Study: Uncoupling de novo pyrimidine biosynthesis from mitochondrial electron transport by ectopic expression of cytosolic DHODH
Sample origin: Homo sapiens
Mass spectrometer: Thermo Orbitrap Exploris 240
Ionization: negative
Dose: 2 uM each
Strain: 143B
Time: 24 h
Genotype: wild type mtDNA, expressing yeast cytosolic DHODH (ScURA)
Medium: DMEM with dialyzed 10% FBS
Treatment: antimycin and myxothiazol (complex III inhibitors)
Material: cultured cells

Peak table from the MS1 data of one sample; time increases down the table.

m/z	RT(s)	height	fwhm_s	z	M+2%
238.128	217	1.8e5	12	-	-
135.066	218	5.2e5	11	-	-
249.049	218	3.1e5	17	-	-
213.186	218	2.0e5	10	-	-
129.092	218	9.7e4	7	-	-
391.124	219	1.8e5	6	-	-
213.150	219	1.7e5	6	-	-
146.966	220	1.3e6	7	-	-
115.004	220	1.9e5	32	-	-
60.995	221	5.3e5	4	-	-
502.157	221	1.6e5	9	-	-
96.009	221	1.6e5	6	-	-
273.076	221	3.0e5	16	-	-
306.058	221	2.1e5	11	-	-
91.040	222	4.4e5	13	-	-
281.161	222	1.8e5	12	-	-
71.014	223	2.6e5	47	-	-
185.155	223	1.8e5	41	-	-
255.224	223	1.8e5	13	-	-
325.185	224	2.1e5	15	-	-
205.160	224	2.0e5	10	-	-
61.000	226	7.0e5	7	-	-
187.072	226	2.0e5	16	-	-
213.186	227	1.4e5	7	-	-
224.165	228	1.3e5	9	-	-
323.024	229	1.7e5	10	-	-
167.058	229	1.5e5	13	-	-
73.030	230	6.3e5	108	-	-
281.161	230	1.4e5	6	-	-
213.013	231	7.7e5	47	-	-
269.249	231	2.4e5	15	-	-
311.169	231	2.0e5	8	-	-
60.968	231	1.4e5	9	-	-
129.039	232	1.1e6	12	-	-
60.986	232	4.7e5	7	-	-
190.010	234	4.8e5	16	-	-
247.994	234	3.7e5	6	-	-
131.071	235	1.3e5	30	-	-
150.017	236	5.5e5	39	-	-
280.063	238	4.3e5	8	-	-
199.000	238	2.6e5	29	-	-
102.056	238	1.3e5	8	-	-
452.066	239	2.3e5	33	-	-
205.160	239	1.9e5	14	-	-
129.032	239	1.9e5	7	-	-
339.122	240	7.8e5	31	-	-
301.042	240	4.6e5	32	-	-
490.147	241	3.8e5	24	-	-
581.109	241	3.2e5	25	-	-
399.018	242	2.2e5	20	-	-
431.087	242	1.9e5	13	-	-
257.078	243	5.3e5	22	-	-
115.076	244	2.5e5	29	-	-
128.038	244	2.3e5	8	-	-
302.001	244	1.8e5	7	-	-
281.249	245	3.8e5	13	-	-
641.172	245	2.2e5	25	-	-
167.058	245	1.8e5	6	-	-
89.043	246	1.9e5	30	-	-
98.967	246	1.8e5	27	-	-
235.121	246	1.5e5	17	-	-
157.087	247	2.1e5	53	-	-
185.082	247	1.4e5	13	-	-
430.084	248	7.7e5	24	-	-
226.864	248	4.6e5	10	-	-
368.107	248	2.5e5	27	-	-
295.034	248	1.6e5	9	-	-
153.169	249	9.9e4	6	-	-
430.993	249	1.4e5	12	-	-
171.066	249	1.4e5	16	-	-
174.041	251	2.6e5	11	-	-
143.108	251	2.0e5	10	-	-
169.098	252	1.6e5	18	-	-
84.009	253	2.4e5	47	-	-
155.010	255	7.2e5	19	-	-
60.999	255	5.5e5	9	-	-
131.071	255	1.7e5	7	-	-
227.960	256	7.7e5	4	-	-
199.170	256	6.3e5	165	-	-
61.000	256	5.6e5	6	-	-
128.997	257	2.8e5	18	-	-
96.009	258	1.2e5	6	-	-
129.019	259	2.6e5	18	-	-
111.020	259	2.5e5	7	-	-
281.160	259	1.4e5	5	-	-
285.271	260	1.7e5	50	-	-
317.079	261	2.9e5	35	-	-
270.215	261	1.5e5	23	-	-
61.007	262	1.4e5	6	-	-
71.014	262	2.9e5	44	-	-
76.970	262	1.4e5	12	-	-
121.029	263	2.2e5	10	-	-
165.041	263	1.9e5	8	-	-
205.160	263	1.6e5	9	-	-
116.035	263	1.2e5	7	-	-
115.004	264	7.8e5	19	-	-
143.071	264	2.2e5	30	-	-
430.993	264	1.4e5	12	-	-
311.169	266	1.8e5	7	-	-
221.155	266	1.5e5	6	-	-
